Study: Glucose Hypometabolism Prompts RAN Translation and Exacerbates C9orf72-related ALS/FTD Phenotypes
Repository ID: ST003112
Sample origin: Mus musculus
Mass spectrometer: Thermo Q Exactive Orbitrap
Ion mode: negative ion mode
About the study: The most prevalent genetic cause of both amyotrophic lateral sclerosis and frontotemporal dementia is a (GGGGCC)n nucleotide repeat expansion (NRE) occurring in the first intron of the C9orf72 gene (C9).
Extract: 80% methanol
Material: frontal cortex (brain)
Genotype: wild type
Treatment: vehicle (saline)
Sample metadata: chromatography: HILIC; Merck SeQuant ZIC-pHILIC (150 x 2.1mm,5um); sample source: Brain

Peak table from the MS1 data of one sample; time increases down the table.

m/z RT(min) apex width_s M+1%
370.146 9.53 1.4e5 14 -
322.089 9.53 9.1e4 16 -
780.373 9.53 8.4e4 10 24
125.900 9.53 6.9e4 7 -
304.068 9.53 5.2e4 8 -
245.043 9.53 5.1e4 7 -
310.125 9.53 4.4e4 17 -
322.078 9.53 3.7e4 11 -
165.067 9.53 3.6e4 105 -
268.105 9.53 2.7e4 11 -
175.061 9.53 1.9e4 10 -
518.234 9.55 1.4e5 11 -
169.098 9.55 1.2e5 27 -
116.934 9.55 6.9e4 120 -
149.024 9.55 3.2e4 96 -
312.020 9.55 1.9e4 11 -
149.045 9.57 1.8e5 31 -
342.054 9.57 1.3e5 12 -
299.087 9.57 8.7e4 20 -
321.105 9.57 7.7e4 13 -
911.442 9.57 5.6e4 8 -
283.030 9.57 5.5e4 12 -
108.045 9.57 3.7e4 88 -
168.030 9.57 3.4e4 83 -
130.266 9.57 3.3e4 11 -
202.083 9.57 3.0e4 10 -
138.987 9.57 2.7e4 98 -
152.072 9.57 2.4e4 109 -
187.097 9.59 1.6e5 14 -
262.128 9.59 9.1e4 10 -
168.036 9.59 8.2e4 11 -
288.051 9.59 6.0e4 17 -
299.105 9.59 4.2e4 8 -
99.020 9.59 3.2e4 101 -
166.039 9.61 2.7e5 12 -
226.050 9.61 1.2e5 14 -
916.478 9.61 1.2e5 10 34
284.117 9.61 1.0e5 22 -
220.094 9.61 6.2e4 8 -
238.108 9.61 2.8e4 16 -
213.026 9.61 2.5e4 46 -
559.247 9.61 2.3e4 5 -
677.324 9.61 2.2e4 13 -
154.026 9.61 2.0e4 19 -
152.044 9.63 1.5e5 25 -
297.108 9.63 1.3e5 10 -
97.028 9.63 6.8e4 12 -
125.900 9.63 6.2e4 22 -
153.019 9.63 4.8e4 47 -
304.981 9.63 3.7e4 8 -
190.072 9.63 3.4e4 13 -
154.051 9.63 3.2e4 111 -
214.044 9.63 2.5e4 25 -
414.183 9.63 2.4e4 13 -
72.707 9.63 2.0e4 6 -
273.120 9.65 7.7e4 12 -
341.150 9.65 6.9e4 29 -
545.252 9.65 6.5e4 20 -
213.068 9.65 4.7e4 18 -
279.035 9.65 4.5e4 13 -
228.064 9.65 4.4e4 17 -
690.316 9.65 3.7e4 11 -
87.020 9.65 3.3e4 79 -
155.035 9.65 3.1e4 107 -
139.040 9.65 2.5e4 92 -
208.993 9.65 2.3e4 5 -
211.039 9.67 2.2e5 11 -
211.083 9.67 1.8e5 12 -
293.997 9.67 1.0e5 17 -
228.039 9.67 6.8e4 18 -
136.040 9.67 6.2e4 127 -
297.046 9.67 5.1e4 16 -
118.918 9.67 3.8e4 13 -
103.004 9.67 3.1e4 49 -
286.970 9.67 2.7e4 7 -
359.099 9.67 2.6e4 17 -
284.110 9.67 2.4e4 17 -
220.082 9.67 1.9e4 14 -
130.023 9.69 2.5e5 5 -
304.027 9.69 1.5e5 24 -
248.071 9.69 7.2e4 13 -
215.115 9.69 7.1e4 13 -
159.066 9.69 6.6e4 83 -
359.150 9.69 4.4e4 13 -
115.076 9.69 3.8e4 72 -
807.391 9.69 3.2e4 17 -
256.236 9.69 2.4e4 13 -
250.057 9.69 1.9e4 29 -
238.050 9.71 4.3e4 12 -
173.045 9.71 4.3e4 44 -
113.989 9.71 2.0e4 16 -
88.032 9.71 1.8e4 11 -
165.030 9.71 1.7e4 8 -
228.081 9.73 2.1e5 15 12
676.322 9.73 8.3e4 14 -
257.176 9.73 2.6e4 8 -
99.045 9.73 2.4e4 110 -
112.083 9.73 2.0e4 23 -
88.012 9.73 2.0e4 27 -
108.020 9.75 2.3e5 19 -
358.135 9.75 7.0e4 12 -
113.049 9.75 5.5e4 36 -
96.020 9.75 5.1e4 19 -
188.020 9.75 4.9e4 29 -
169.007 9.75 4.4e4 12 -
313.004 9.75 4.1e4 34 -
97.004 9.75 3.5e4 16 -
109.029 9.75 2.6e4 104 -
227.092 9.75 2.5e4 46 -
171.041 9.75 1.8e4 13 -
127.997 9.75 1.8e4 12 -
112.988 9.77 2.5e5 38 -
214.039 9.77 1.7e5 13 13
161.057 9.77 1.5e5 11 -
328.078 9.77 1.3e5 16 -
436.164 9.77 1.1e5 13 -
300.002 9.77 8.1e4 10 -
290.088 9.77 6.7e4 13 -
378.104 9.77 5.5e4 12 -
276.018 9.77 4.0e4 19 -
327.104 9.77 3.7e4 10 -
326.109 9.77 3.5e4 8 -
98.007 9.77 3.3e4 11 -
215.092 9.77 3.2e4 21 -
100.012 9.77 2.9e4 17 -
230.067 9.77 2.9e4 11 -
134.865 9.77 2.8e4 18 -
381.132 9.77 2.6e4 9 -
185.045 9.77 2.5e4 73 -
98.036 9.77 2.4e4 7 -
222.024 9.77 2.0e4 5 -
72.009 9.79 1.9e5 11 -
110.036 9.79 1.7e5 32 -
298.114 9.79 1.6e5 11 -
212.023 9.79 1.1e5 11 -
245.114 9.79 6.5e4 10 -
318.012 9.79 6.2e4 10 -
170.043 9.79 5.1e4 11 -
132.868 9.79 5.1e4 16 -
249.120 9.79 4.9e4 13 -
188.068 9.79 3.5e4 11 -
162.041 9.79 3.5e4 15 -
589.216 9.79 3.2e4 10 -
143.021 9.79 2.6e4 18 -
299.005 9.79 2.3e4 13 -
134.025 9.79 2.3e4 21 -
157.062 9.79 2.2e4 101 -
87.045 9.79 1.9e4 10 -
141.011 9.79 1.9e4 22 -
127.076 9.79 1.9e4 23 -
141.980 9.81 1.6e5 13 -
166.018 9.81 1.0e5 36 -
253.031 9.81 8.9e4 23 -
228.009 9.81 5.0e4 60 -
323.073 9.81 4.4e4 12 -
193.023 9.81 4.4e4 30 -
112.012 9.81 4.0e4 21 -
184.028 9.81 3.7e4 10 -
119.039 9.81 3.3e4 17 -
262.057 9.81 2.8e4 9 -
201.077 9.81 2.7e4 51 -
179.045 9.81 2.3e4 38 -
698.304 9.81 2.3e4 10 -
293.015 9.83 1.6e5 12 22
294.013 9.83 1.4e5 11 -
283.068 9.83 9.8e4 11 -
104.035 9.83 6.0e4 234 -
98.967 9.83 4.4e4 30 -
320.062 9.83 4.3e4 27 -
176.056 9.83 4.2e4 13 -
280.067 9.83 3.1e4 9 -
335.066 9.83 3.0e4 9 -
133.052 9.83 2.4e4 27 -
124.051 9.83 2.3e4 22 -
119.069 9.83 2.3e4 83 -
187.072 9.83 2.1e4 16 -
122.025 9.85 1.6e5 16 -
242.016 9.85 1.3e5 10 -
307.113 9.85 9.9e4 13 -
346.089 9.85 8.4e4 16 -
305.011 9.85 7.5e4 11 -
122.976 9.85 7.1e4 29 -
200.054 9.85 5.6e4 16 -
83.014 9.85 5.2e4 32 -
236.953 9.85 4.7e4 18 -
424.154 9.85 4.6e4 9 -
309.132 9.85 4.4e4 11 -
86.025 9.85 3.6e4 54 -
223.082 9.85 3.4e4 16 -
128.030 9.85 2.9e4 28 -
159.041 9.85 2.5e4 13 -
345.105 9.85 2.4e4 7 -
313.949 9.85 2.3e4 6 -
271.102 9.87 2.0e5 12 -
369.993 9.87 8.4e4 15 -
72.993 9.87 7.2e4 120 -
125.047 9.87 6.9e4 34 -
259.091 9.87 5.8e4 12 -
262.005 9.87 3.4e4 10 -
140.046 9.87 3.3e4 32 -
277.104 9.87 3.1e4 16 -
143.046 9.87 2.8e4 39 -
154.068 9.87 2.7e4 7 -
305.095 9.87 2.1e4 5 -
191.010 9.87 1.9e4 10 -
328.027 9.89 2.7e5 15 13
295.102 9.89 5.5e4 11 -
365.116 9.89 3.4e4 13 -
335.991 9.89 3.2e4 9 -
305.062 9.89 2.8e4 11 -
408.000 9.89 2.3e4 9 -
127.998 9.89 2.3e4 17 -
331.113 9.89 2.2e4 9 -
309.046 9.91 2.3e5 10 12
239.003 9.91 2.3e5 12 -
187.109 9.91 8.3e4 13 -
238.007 9.91 5.6e4 11 -
315.984 9.91 4.8e4 11 -
406.004 9.91 3.1e4 10 -
144.078 9.91 2.9e4 12 -
202.083 9.91 2.7e4 9 -
256.991 9.91 2.5e4 18 -
218.006 9.91 2.2e4 12 -
112.047 9.91 2.0e4 10 -
309.994 9.93 1.0e5 11 27
310.992 9.93 8.5e4 10 -
333.995 9.93 7.2e4 11 -
326.073 9.93 6.9e4 10 -
120.012 9.93 6.8e4 25 -
279.053 9.93 4.6e4 7 -
128.040 9.93 3.9e4 22 -
271.067 9.93 3.2e4 5 -
213.007 9.93 1.9e4 7 -
386.972 9.95 2.9e5 10 15
334.991 9.95 2.8e5 10 -
316.980 9.95 2.1e5 12 -
135.024 9.95 1.2e5 9 -
135.036 9.95 1.1e5 7 -
313.931 9.95 9.1e4 16 -
442.962 9.95 6.2e4 11 -
140.986 9.95 5.8e4 19 -
365.036 9.95 4.6e4 29 -
166.054 9.95 4.4e4 24 -
135.038 9.95 4.3e4 7 -
394.958 9.95 4.0e4 10 -
160.061 9.95 3.2e4 24 -
207.030 9.95 3.1e4 32 -
234.047 9.95 3.0e4 9 -
237.950 9.95 2.9e4 17 -
194.996 9.95 2.9e4 9 -
464.949 9.95 2.4e4 7 -
116.972 9.95 2.3e4 13 -
87.045 9.95 2.0e4 13 -
127.999 9.95 1.8e4 12 -
99.006 9.97 2.2e5 24 -
232.924 9.97 1.5e5 15 -
154.947 9.97 1.0e5 17 -
182.997 9.97 8.3e4 21 -
382.996 9.97 5.2e4 11 -
236.065 9.97 4.3e4 11 -
243.062 9.97 4.2e4 15 -
336.898 9.97 4.0e4 15 -
233.978 9.97 3.7e4 18 -
234.976 9.97 3.4e4 15 -
112.023 9.97 2.7e4 15 -
130.957 9.97 2.6e4 33 -
398.094 9.97 2.6e4 6 -
328.963 9.97 2.6e4 7 -
181.009 9.97 1.8e4 7 -
124.040 9.99 2.4e5 37 -
194.906 9.99 2.0e5 17 -
108.012 9.99 1.5e5 10 -
173.957 9.99 1.3e5 17 18
401.057 9.99 9.3e4 18 -
364.984 9.99 9.2e4 13 -
281.977 9.99 8.0e4 9 -
154.018 9.99 7.9e4 12 -
89.002 9.99 4.7e4 16 -
327.047 9.99 4.6e4 6 -
223.020 9.99 4.1e4 12 -
376.136 9.99 4.0e4 11 -
362.969 9.99 2.7e4 7 -
258.921 9.99 2.6e4 12 -
276.931 9.99 2.6e4 20 -
218.030 9.99 2.4e4 28 -
113.061 9.99 2.1e4 28 -
135.050 9.99 1.9e4 13 -
138.056 9.99 1.8e4 10 -
208.934 10.01 2.8e5 20 -
437.070 10.01 1.7e5 10 14
419.008 10.01 1.6e5 9 16
383.046 10.01 1.5e5 17 19
161.009 10.01 1.4e5 20 -
210.931 10.01 1.2e5 18 -
156.998 10.01 1.1e5 122 -
496.985 10.01 1.0e5 9 -
174.954 10.01 8.7e4 17 -
440.946 10.01 5.1e4 9 -
174.992 10.01 5.0e4 24 -
125.900 10.01 5.0e4 7 -
272.883 10.01 4.8e4 10 -
292.946 10.01 4.0e4 10 -
435.054 10.01 3.7e4 6 -
119.039 10.01 3.6e4 17 -
209.934 10.01 3.4e4 18 -
310.902 10.01 3.2e4 10 -
288.909 10.01 2.7e4 13 -
128.040 10.01 2.7e4 10 -
312.039 10.01 2.1e4 11 -
250.986 10.01 2.1e4 12 -
95.980 10.01 2.0e4 7 -
170.082 10.01 1.8e4 7 -
390.981 10.04 9.9e4 17 -
381.031 10.04 9.5e4 13 -
298.113 10.04 8.9e4 7 -
191.067 10.04 6.3e4 13 -
322.113 10.04 5.6e4 6 -
167.013 10.04 5.2e4 7 -
116.929 10.04 4.5e4 18 -
215.056 10.04 3.3e4 26 -
195.906 10.04 3.2e4 18 -
150.056 10.04 2.4e4 113 -
245.086 10.04 1.8e4 7 -
397.004 10.06 9.9e4 5 -
228.000 10.06 9.5e4 26 -
320.026 10.06 9.4e4 7 -
148.033 10.06 8.9e4 61 -
226.039 10.06 6.0e4 10 -
320.092 10.06 5.5e4 11 -
265.020 10.06 3.6e4 12 -
300.039 10.06 3.5e4 15 -
216.087 10.06 2.3e4 11 -
168.066 10.06 2.2e4 26 -
161.035 10.06 1.9e4 15 -
128.074 10.06 1.9e4 6 -
375.950 10.08 2.1e5 5 -
298.971 10.08 1.5e5 6 16
152.996 10.08 1.1e5 10 -
149.045 10.08 9.4e4 11 -
191.056 10.08 6.8e4 18 -
321.023 10.08 6.8e4 6 -
300.131 10.08 5.6e4 5 -
345.023 10.08 5.1e4 6 -
218.078 10.08 4.8e4 7 -
139.007 10.08 4.5e4 22 -
250.145 10.08 3.7e4 28 -
150.019 10.08 2.9e4 35 -
129.092 10.08 2.3e4 21 -
165.030 10.08 2.1e4 10 -
299.969 10.10 1.4e5 7 -
336.105 10.10 1.3e5 8 -
365.135 10.10 1.1e5 13 -
245.114 10.10 1.0e5 10 -
466.123 10.10 9.9e4 8 -
143.108 10.10 9.7e4 146 -
439.055 10.10 9.6e4 6 -
460.110 10.10 9.2e4 5 -
279.076 10.10 8.9e4 7 -
273.000 10.10 8.4e4 8 -
202.072 10.10 5.3e4 11 -
243.038 10.10 5.2e4 14 -
179.014 10.10 4.9e4 32 -
490.150 10.10 4.0e4 6 -
189.077 10.10 3.8e4 31 -
171.020 10.10 3.8e4 7 -
127.897 10.10 3.6e4 17 -
401.130 10.10 3.3e4 7 -
419.957 10.10 3.1e4 5 -
341.108 10.10 3.0e4 7 -
122.033 10.10 2.7e4 24 -
138.988 10.10 2.6e4 8 -
401.946 10.12 1.4e5 6 -
418.000 10.12 9.3e4 5 -
372.970 10.12 8.9e4 24 -
257.078 10.12 7.6e4 8 -
174.088 10.12 7.1e4 12 -
543.015 10.12 5.9e4 6 -
166.044 10.12 4.2e4 6 -
164.035 10.12 3.8e4 125 -
370.057 10.12 3.0e4 7 -
452.027 10.12 2.9e4 6 -
182.032 10.12 2.8e4 6 -
199.170 10.12 2.6e4 29 -
521.033 10.14 1.6e5 25 -
122.025 10.14 1.4e5 17 -
123.056 10.14 5.6e4 183 -
308.032 10.14 4.3e4 13 -
131.071 10.14 4.1e4 70 -
188.104 10.14 3.9e4 6 -
89.003 10.14 2.9e4 13 -
294.993 10.16 2.7e5 30 -
145.052 10.16 1.8e5 12 -
646.047 10.16 1.2e5 12 -
167.043 10.16 1.0e5 11 -
771.062 10.16 6.4e4 6 -
97.041 10.16 4.9e4 9 -
896.076 10.16 4.6e4 9 -
188.056 10.16 4.6e4 12 -
523.029 10.16 1.7e4 5 -
211.001 10.18 2.0e5 11 -
